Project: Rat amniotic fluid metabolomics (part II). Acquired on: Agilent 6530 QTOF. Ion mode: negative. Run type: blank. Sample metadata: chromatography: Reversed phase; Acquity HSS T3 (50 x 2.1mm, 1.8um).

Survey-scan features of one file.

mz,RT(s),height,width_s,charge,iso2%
744.519,1323,2.7e3,2,1,-
762.275,1323,2.6e3,3,-,-
816.564,1323,2.3e3,3,1,-
213.185,1323,2.0e3,3,-,-
504.310,1324,8.6e3,4,-,-
585.341,1324,2.4e3,4,1,-
393.283,1324,2.1e3,12,-,-
321.242,1324,2.1e3,4,-,-
566.542,1324,2.0e3,4,-,-
712.263,1324,1.6e3,3,1,54
568.336,1324,1.6e3,3,-,-
818.590,1325,2.9e3,5,1,-
341.214,1325,4.7e3,3,-,-
602.302,1325,2.3e3,4,-,-
528.310,1325,2.3e3,6,-,-
479.329,1326,6.3e3,2,-,-
544.267,1326,5.2e3,3,-,-
977.565,1326,3.0e3,2,-,-
576.204,1326,2.6e3,3,1,-
600.206,1326,2.2e3,3,-,-
953.564,1326,2.1e3,3,-,-
568.269,1327,4.9e3,3,1,-
273.186,1327,2.5e3,3,-,-
439.341,1327,6.9e3,8,1,-
354.114,1327,2.1e3,3,-,-
592.269,1327,2.0e3,4,1,-
480.317,1328,7.0e3,4,-,-
269.212,1328,3.6e3,7,-,-
614.341,1328,4.8e3,4,-,-
333.219,1328,2.4e3,5,-,-
671.292,1328,1.9e3,5,-,-
615.352,1328,1.6e3,4,-,-
610.319,1328,1.6e3,5,-,-
339.253,1329,9.0e3,7,1,-
526.290,1329,8.6e3,6,-,-
794.590,1329,5.4e3,4,1,-
366.270,1329,3.4e3,3,-,-
527.301,1329,3.4e3,3,-,-
947.612,1329,3.3e3,3,1,-
624.277,1329,1.7e3,6,1,-
567.347,1329,1.5e3,3,-,-
361.240,1329,1.4e3,5,-,-
335.237,1329,5.9e3,3,1,39
676.304,1329,3.7e3,7,1,-
213.184,1329,3.5e3,4,-,-
738.277,1329,2.6e3,6,1,-
159.947,1329,1.8e3,8,-,-
367.247,1330,9.5e3,6,1,-
437.327,1330,7.7e3,7,1,-
375.254,1330,4.2e3,4,1,-
257.212,1330,3.6e3,3,-,-
357.214,1330,1.6e3,6,-,-
595.388,1330,1.5e3,3,-,-
700.304,1330,1.5e3,5,1,-
114.934,1330,1.4e3,6,-,-
347.258,1330,3.4e3,6,1,-
119.908,1330,2.6e3,6,-,-
467.337,1330,2.0e3,17,-,-
409.291,1330,1.6e3,7,-,-
522.333,1330,1.5e3,3,-,-
405.265,1330,1.4e3,6,-,-
580.317,1331,6.2e3,3,1,37
185.118,1331,3.8e3,3,-,-
658.335,1331,2.7e3,3,1,-
512.272,1331,2.0e3,7,-,-
662.274,1331,1.8e3,3,-,-
174.955,1331,1.1e4,5,1,-
381.261,1331,5.8e3,5,-,-
98.939,1331,3.9e3,6,-,-
242.943,1331,3.0e3,5,-,-
327.254,1331,2.9e3,5,-,-
310.930,1331,1.7e3,4,-,-
115.920,1331,1.5e3,6,-,-
479.337,1332,5.9e3,7,-,-
502.295,1332,5.8e3,4,-,-
128.950,1332,4.4e3,6,-,-
369.245,1332,4.1e3,5,-,-
117.929,1332,3.1e3,6,-,-
321.242,1332,3.1e3,3,1,-
503.323,1332,3.0e3,5,-,-
163.897,1332,2.6e3,5,-,-
309.174,1332,2.0e3,7,-,-
164.926,1332,1.9e3,4,-,-
118.927,1332,1.6e3,7,-,-
363.254,1332,1.0e4,3,1,-
435.314,1332,7.4e3,4,1,-
351.253,1332,6.2e3,7,1,-
134.893,1332,4.9e3,6,-,-
407.277,1332,2.8e3,4,1,-
136.892,1332,2.2e3,5,-,-
485.330,1332,2.0e3,4,-,-
607.456,1332,1.6e3,4,-,-
598.290,1333,3.8e3,3,-,-
462.330,1333,2.8e3,5,-,-
958.673,1333,2.3e3,3,1,-
858.585,1333,1.6e3,2,1,-
604.317,1333,1.6e3,5,-,-
660.265,1333,1.5e3,4,-,-
259.193,1333,1.5e3,2,-,-
612.263,1333,1.1e4,3,-,-
